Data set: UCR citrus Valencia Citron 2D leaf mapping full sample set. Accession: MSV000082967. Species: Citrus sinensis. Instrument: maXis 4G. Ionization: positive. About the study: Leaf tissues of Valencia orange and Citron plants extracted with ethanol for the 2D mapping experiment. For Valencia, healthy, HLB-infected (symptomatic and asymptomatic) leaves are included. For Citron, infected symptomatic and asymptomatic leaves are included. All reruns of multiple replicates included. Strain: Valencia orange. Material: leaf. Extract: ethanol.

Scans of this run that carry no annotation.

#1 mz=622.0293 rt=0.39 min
strong (>30%): 622.0293
medium (5-30%): 162.9612 210.9243 285.9518 292.9197 320.0071 331.9553 347.9725 406.7181 409.8151 477.9991 541.0140
weak (<5%): 182.9696 247.9297 254.9226 287.9408 399.4884 476.0141 491.8387 540.0169 544.9615 558.0165

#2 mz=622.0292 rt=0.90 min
strong (>30%): 622.0277
medium (5-30%): 208.9233 224.9597 227.9538 244.9381 247.9292 281.0539 309.9501 415.9751 475.9947 480.8961
weak (<5%): 205.9482 212.9156 227.9285 229.9175 283.9583 350.9445 396.9592 406.8812 477.9489 507.1404 540.0032

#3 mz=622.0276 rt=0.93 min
strong (>30%): 622.0228
medium (5-30%): 152.9834 164.9613 212.9632 247.9415 331.9405 365.7715 394.9662 452.8265 540.0037 558.0223
weak (<5%): 210.9171 243.9412 246.9199 267.9350 268.9882 269.9350 288.9246 311.9672 329.9703 393.9663 447.6609

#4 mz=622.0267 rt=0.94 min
strong (>30%): 622.0266
medium (5-30%): 232.9184 290.9396 321.7792 331.9648 373.9614 455.9953 474.3243 476.0014 500.9708 521.1526 540.0057 558.0172 611.4781 615.0629 620.0073
weak (<5%): 243.9321 247.9350 261.9507 396.9564 470.0623 477.9862

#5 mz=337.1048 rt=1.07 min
strong (>30%): 337.1038
medium (5-30%): 114.9680 129.0512 177.0575 180.9824 203.9010 209.0635 215.0068 227.0165 235.9362 253.0816 284.2757 294.0045 312.9313 314.8464 323.3794
weak (<5%): 76.9278 201.9136 254.8493 285.8511 294.9097 314.1406

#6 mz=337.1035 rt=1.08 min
strong (>30%): 226.8939 248.9460 265.1225 270.0053 271.0452 273.1128 285.0076 305.8690 315.1578 326.9467 327.0340

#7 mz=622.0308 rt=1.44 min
strong (>30%): 622.0353
medium (5-30%): 105.0412 152.9754 212.9133 225.9208 228.9837 269.9395 331.9602 334.1483 338.2981 391.9879 455.9904 475.9913 502.8120 519.7224 531.5494 540.0049 558.0204
weak (<5%): 264.9339 265.9079 273.0214 616.9244

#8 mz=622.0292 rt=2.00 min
strong (>30%): 622.0273
medium (5-30%): 207.9887 212.9155 227.9248 229.9240 265.9409 274.9242 288.9362 289.9424 290.9283 309.7928 333.9405 334.9338 335.0478 413.9812 429.9816 477.9873 489.4561 505.1277 524.9459 529.1298 539.9968

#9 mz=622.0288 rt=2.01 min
strong (>30%): 622.0317
medium (5-30%): 164.9593 165.0086 183.9486 186.9627 191.9561 329.9635 422.0162 429.8618 468.2562 494.4012 540.0059 558.0229
weak (<5%): 140.9935 190.9524 284.8627 287.9438 338.9343 344.7783 351.9652 385.1008 405.7078

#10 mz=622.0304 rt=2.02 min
strong (>30%): 622.0356
medium (5-30%): 227.9259 228.9733 246.9159 268.9207 338.9478 416.9143 477.9680 539.9943
weak (<5%): 191.0062 212.9196 212.9730 228.9089 267.9354 327.8778 351.9543 355.0920 413.9715 434.8150 486.3610 522.2388 571.1447

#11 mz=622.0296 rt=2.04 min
strong (>30%): 622.0327
medium (5-30%): 249.9357 249.9889 250.9332 267.9442 269.9315 289.9552 311.9419 331.9548 336.9641 350.9445 351.9549 455.2413 474.9390 480.0696 497.0279 512.9730 539.9987 540.6575 543.9744 560.0103 618.8004

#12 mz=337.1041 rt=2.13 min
strong (>30%): 337.1049
medium (5-30%): 174.9870 177.0581 277.9925 295.9406 299.9570 301.0178 313.2231 314.8910 323.2139
weak (<5%): 256.8275 312.9368 331.0099

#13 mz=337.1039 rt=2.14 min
strong (>30%): 337.1051
medium (5-30%): 215.0698 270.9674 293.9099 295.2064 308.9685
weak (<5%): 149.0582 177.9792 178.9989 249.0978 250.9028 258.9823 264.1153 265.0305 270.9164 272.9971 277.0511 294.9084 310.8969 314.0857 323.0397 334.9381

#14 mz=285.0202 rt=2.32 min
strong (>30%): 156.0128 285.0229
medium (5-30%): 108.0214 125.0986 130.0235 149.0220 160.9897 164.9850 167.0056 176.9812 196.9834 199.1002 227.0344 228.8975 234.0105 245.9990 248.8845 252.0957 269.2459 279.9217 282.9333 283.2542

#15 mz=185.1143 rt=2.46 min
strong (>30%): 185.1160
medium (5-30%): 84.9578 106.0332 113.9590 114.9560 116.9859 119.0333 125.9855 129.9542 132.9215 135.9455 143.9182 143.9959 145.9312 145.9574 159.0037 160.9516 160.9991 161.9722 162.0207 176.0430 176.9113

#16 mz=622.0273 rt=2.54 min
strong (>30%): 622.0315
medium (5-30%): 170.9714 212.9182 225.9319 233.0108 245.9345 247.9345 287.9362 308.9440 320.9859 327.9571 329.9643 339.8094 340.9875 351.9566 385.0598 419.9656 477.0073 491.9926 540.0159 549.8451
weak (<5%): 210.9294

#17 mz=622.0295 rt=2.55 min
strong (>30%): 622.0331
medium (5-30%): 175.9737 178.0576 203.9921 208.9736 212.8652 226.9183 243.9241 243.9419 268.9173 285.9524 290.9238 312.9286 329.9522 350.8886 419.9732 455.9859 459.3434 477.9913 519.0864 523.5872 540.0061

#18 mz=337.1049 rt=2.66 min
strong (>30%): 337.1035
medium (5-30%): 192.9533 220.1375 239.1303 243.1222 263.0531 295.0316 296.1258 298.9391 299.0865 315.0917
weak (<5%): 154.9898 163.9894 199.0082 211.9634 223.9849 224.9893 270.9073 284.8743 311.8935 314.1450

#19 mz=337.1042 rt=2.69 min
strong (>30%): 337.1064
medium (5-30%): 258.1023 261.9879 286.2642 311.9584 329.3642
weak (<5%): 195.0620 196.0301 200.9847 201.0504 230.1443 233.9776 235.0531 257.2449 262.9126 273.0384 278.9084 292.9439 304.1018 314.1350 318.2118 321.0189

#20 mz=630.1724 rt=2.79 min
strong (>30%): 303.0869 476.1169 630.1630
medium (5-30%): 129.0537 147.0603 153.0162 177.0542 179.0332 227.0524 263.0583 304.0871 331.0995 341.0305 342.0415 345.1081 359.0436 377.0476 378.0580 449.1363 465.1399 503.0818 577.1285

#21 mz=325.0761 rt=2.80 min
strong (>30%): 303.0860 325.0746
medium (5-30%): 97.0285 97.0625 103.0421 112.9930 195.1759 203.0216 211.0361 219.0213 245.0352 250.0431 252.0397 259.0469 263.1501 267.2647 279.9225 284.3224 285.2783 309.0643 316.0838 323.2470

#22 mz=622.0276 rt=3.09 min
strong (>30%): 622.0344
medium (5-30%): 143.9539 145.9920 165.0022 168.9746 174.9876 203.0250 212.9200 229.9161 233.0546 245.9327 248.9175 279.0100 283.9155 291.9125 352.9277 393.9836 396.9831 446.4880 477.9847 512.0455 540.0162

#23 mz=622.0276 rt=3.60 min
strong (>30%): 622.0308
medium (5-30%): 188.9408 225.8919 246.9340 267.9421 284.9356 285.9521 393.9610 425.9659 447.9288 477.9869 479.3474 526.3478 539.9947 541.0044 608.8727
weak (<5%): 145.0226 245.9473 261.9154 288.9564 310.9414 435.9917

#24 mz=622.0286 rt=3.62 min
strong (>30%): 622.0314
medium (5-30%): 228.9093 229.9169 274.1056 290.9279 330.9336 389.4142 477.9890 506.9536 541.9726 557.9974 582.0615
weak (<5%): 227.9235 245.9755 286.9491 354.9238 443.7691 482.1080 494.3357 494.9977 502.8831 559.0082

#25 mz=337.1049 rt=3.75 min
strong (>30%): 337.1059
medium (5-30%): 157.9745 169.1267 208.8660 217.0600 229.1015 231.9960 249.9489 259.1176 269.9832 294.0112 295.8883 307.9966 309.0913
weak (<5%): 151.9377 230.8372 274.8943 311.0268 330.8517

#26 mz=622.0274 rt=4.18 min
strong (>30%): 622.0291
medium (5-30%): 74.9258 102.0329 164.9590 208.9181 287.9455 291.9399 307.8920 349.9681 351.9608 354.4343 489.0111 496.9446 579.3818
weak (<5%): 248.9781 284.9684 316.0140 395.8720 435.7199 480.8935 492.7050 614.9325

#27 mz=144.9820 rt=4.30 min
strong (>30%): 121.9660 131.9624 144.9811
medium (5-30%): 85.0388 97.9932 122.9654 127.9732 132.9680 133.9569 141.0109
weak (<5%): 105.9299

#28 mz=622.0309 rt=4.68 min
strong (>30%): 622.0314
medium (5-30%): 160.0146 185.9637 186.9709 188.9569 245.9209 247.9338 264.9231 268.9862 271.9376 318.3590 331.9498 332.9529 336.9494 337.1991 345.7486 412.0299 425.0929 475.8713 477.9762 480.9038
weak (<5%): 199.0651

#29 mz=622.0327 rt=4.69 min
strong (>30%): 622.0361
medium (5-30%): 164.9578 188.9842 212.9169 224.8539 274.9412 293.9154 300.9549 300.9995 323.8176 341.2326 349.9750 353.9470 416.9507 437.8823 440.9185 487.5547 488.9479 498.9966 500.9950 523.8490 540.0141

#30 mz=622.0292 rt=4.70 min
strong (>30%): 622.0292
medium (5-30%): 149.0590 204.9539 245.9155 246.9170 248.9751 268.9311 274.9366 285.9463 310.9873 358.3568 370.7829 393.9499 436.8970 439.3245 439.8389 480.3244 540.0033 540.5316 558.0099 562.1855 580.9643

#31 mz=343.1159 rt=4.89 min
strong (>30%): 313.0746 343.1209
medium (5-30%): 105.0340 135.0487 163.0763 164.0818 177.9776 181.0155 238.0440 244.9881 247.0308 249.9829 260.0363 285.0773 297.9615 308.1147 314.0740 314.9056 325.0538 328.0941 339.8378 341.1224

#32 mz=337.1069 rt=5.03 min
strong (>30%): 337.1036
medium (5-30%): 181.9686 187.0009 230.9609 261.9438 270.9464 272.9818 275.8636 276.8662 293.1200 299.8519 304.0241 310.9983 313.9225 316.9983 320.0206 326.0488 326.1429 326.3755 326.9044 330.9845 331.9284

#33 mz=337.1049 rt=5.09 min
strong (>30%): 337.1050
medium (5-30%): 123.9603 163.0378 177.9787 216.9946 230.9756 244.8965 255.1029 262.9793 273.9665 277.1338 285.7922 285.9600 298.9738 309.0080 314.0903 315.0495 324.2349
weak (<5%): 173.1187 202.9501 326.1864 330.9423

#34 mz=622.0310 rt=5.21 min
strong (>30%): 622.0242
medium (5-30%): 202.9114 227.9651 228.8711 245.9394 247.9352 250.7623 252.9269 289.9398 291.9433 307.9585 415.8839 415.9515 416.9809 452.3663 474.8570 532.4179 540.0026
weak (<5%): 333.9521 361.0324 373.9734 522.4304

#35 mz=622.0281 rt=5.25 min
strong (>30%): 622.0275
medium (5-30%): 125.9918 164.9592 165.9061 227.9140 231.9440 238.8916 270.9177 289.9378 331.9516 332.8913 340.9674 349.9648 352.9503 398.8138 488.2588 516.3579 522.3201 537.8091 539.9943 541.6100 558.0103

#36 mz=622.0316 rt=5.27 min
strong (>30%): 622.0264
medium (5-30%): 86.0975 132.9917 185.9466 207.9462 225.9267 245.9339 287.9346 290.9175 334.9577 352.9539 354.9324 430.8230 436.8791 455.9774 477.9878 538.0021 539.9940 558.0105 562.5092 598.1171 619.3734

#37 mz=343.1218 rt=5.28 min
strong (>30%): 281.0771 282.0901 299.0898 310.0816 313.0719 328.0931
medium (5-30%): 107.9629 157.0846 159.0419 163.0723 178.9981 239.0718 253.0925 270.0626 284.0669 285.0713 285.1008 297.0827 309.0755 311.0598 314.0716 329.0883

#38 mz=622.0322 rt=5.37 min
strong (>30%): 622.0309
medium (5-30%): 183.9899 223.9327 227.9239 272.9252 322.9895 331.9518 349.9573 352.9544 354.0170 355.0154 391.9666 392.8170 412.9699 456.7973 478.0177 480.9343 518.2595 520.0082 539.9688 540.0059 601.1043

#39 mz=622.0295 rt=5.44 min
strong (>30%): 622.0295
medium (5-30%): 288.9318 455.9873 513.0590 536.6887 539.9997 541.7769 577.0732
weak (<5%): 210.8579 212.9790 267.9466 268.9147 274.9419 308.0547 351.9642 406.9939 415.9713 449.3018 451.1263 477.9794 493.2978 544.3211

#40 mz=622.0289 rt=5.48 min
strong (>30%): 622.0299
medium (5-30%): 97.1001 186.9616 204.9704 206.9733 232.9172 267.9350 331.0052 331.9486 343.8520 348.9284 393.9613 451.2684 472.4622 492.6772 540.0583 553.3951 558.0314 561.0083 567.9341 568.3689
weak (<5%): 288.9304

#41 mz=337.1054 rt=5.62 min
strong (>30%): 337.1044
medium (5-30%): 143.0305 178.9083 201.1174 208.0352 225.9742 233.9507 234.9927 237.8397 243.0273 253.8921 255.0175 255.1590 257.9309 282.9583 290.8712 309.9021 316.9994 317.9819 321.7102 325.1264 334.8897

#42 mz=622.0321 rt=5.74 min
strong (>30%): 622.0284
medium (5-30%): 229.9183 232.9374 248.8375 267.9369 267.9603 273.0664 274.9267 294.0304 311.9499 322.8311 349.9623 356.8260 375.2616 427.9310 430.3676 472.4380 477.9901 540.0095 540.2712 549.0176 561.9633

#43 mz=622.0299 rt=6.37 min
strong (>30%): 540.0130 622.0371
medium (5-30%): 181.9667 229.8968 242.9294 250.9204 269.9415 276.9741 314.8686 331.9565 336.0506 353.9516 359.2293 393.8641 477.9733 494.0081 525.6954 557.9995 559.0161 574.0836 586.6645 589.1089

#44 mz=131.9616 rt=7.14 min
strong (>30%): 121.9660 131.9588
medium (5-30%): 116.9550 123.9596 125.9629

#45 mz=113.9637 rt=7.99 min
strong (>30%): 82.9938 91.0022 100.9279 103.0088
medium (5-30%): 90.9445 91.9426 100.0048

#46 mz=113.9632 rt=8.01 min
strong (>30%): 90.9985 93.0018 103.0099 113.9631
medium (5-30%): 81.9952 100.0029 104.0122 108.9534

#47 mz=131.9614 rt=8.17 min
strong (>30%): 121.9655 131.9623
medium (5-30%): 118.9865
weak (<5%): 80.9276 121.9994

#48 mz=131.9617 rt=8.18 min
strong (>30%): 121.9662 131.9617
medium (5-30%): 89.9354 107.9416
weak (<5%): 88.9334 103.9490 105.9422 117.9344 121.9446 123.9695

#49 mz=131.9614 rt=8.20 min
strong (>30%): 121.9665 131.9617
medium (5-30%): 122.9630
weak (<5%): 103.9455 105.9431 121.9097

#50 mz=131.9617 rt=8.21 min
strong (>30%): 121.9654 131.9619
medium (5-30%): 83.9955 103.9484 110.9324
weak (<5%): 123.9641

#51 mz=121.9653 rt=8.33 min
strong (>30%): 121.9636
medium (5-30%): 103.9402 118.5085 118.5297

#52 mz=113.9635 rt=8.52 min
strong (>30%): 91.0014
medium (5-30%): 81.9958 86.9933 89.9516 92.0001 100.9236 101.0036 102.9377 103.0107 113.9645

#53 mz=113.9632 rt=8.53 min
strong (>30%): 91.0014 104.0081 112.0156 113.9640
medium (5-30%): 83.0596 83.9924 86.9931 90.0014 90.9483 91.9987 93.9533 95.0052 100.9391 103.0105

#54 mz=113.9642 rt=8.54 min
strong (>30%): 90.9997
medium (5-30%): 80.9925 81.9963 86.9984 92.0002 95.9870 100.0048 102.0120 103.0112 104.0086 113.9608

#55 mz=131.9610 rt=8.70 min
strong (>30%): 121.9662 131.9608
medium (5-30%): 103.9488 123.9632
weak (<5%): 107.9380 120.9516 122.0352

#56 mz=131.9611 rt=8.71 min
strong (>30%): 121.9646 131.9615
weak (<5%): 90.9047 98.9548 100.9417 122.9706 123.9594

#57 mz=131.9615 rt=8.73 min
strong (>30%): 121.9659 131.9631
medium (5-30%): 86.0958
weak (<5%): 103.9830 105.9490 116.9913 120.9569 123.9621

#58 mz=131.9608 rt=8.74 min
strong (>30%): 121.9655
medium (5-30%): 131.9604
weak (<5%): 98.9499 103.9592 105.9428 107.9417 117.9392 123.9613

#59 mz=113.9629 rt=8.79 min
strong (>30%): 91.0011 113.9634
medium (5-30%): 82.0012 84.9232 91.9999 100.9401 101.0084 103.0138 107.9591

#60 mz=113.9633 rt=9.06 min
strong (>30%): 91.0003
medium (5-30%): 81.9959 86.9903 91.9989 93.9984 100.0076 100.9408 101.0029 101.8918 103.0081 104.0091
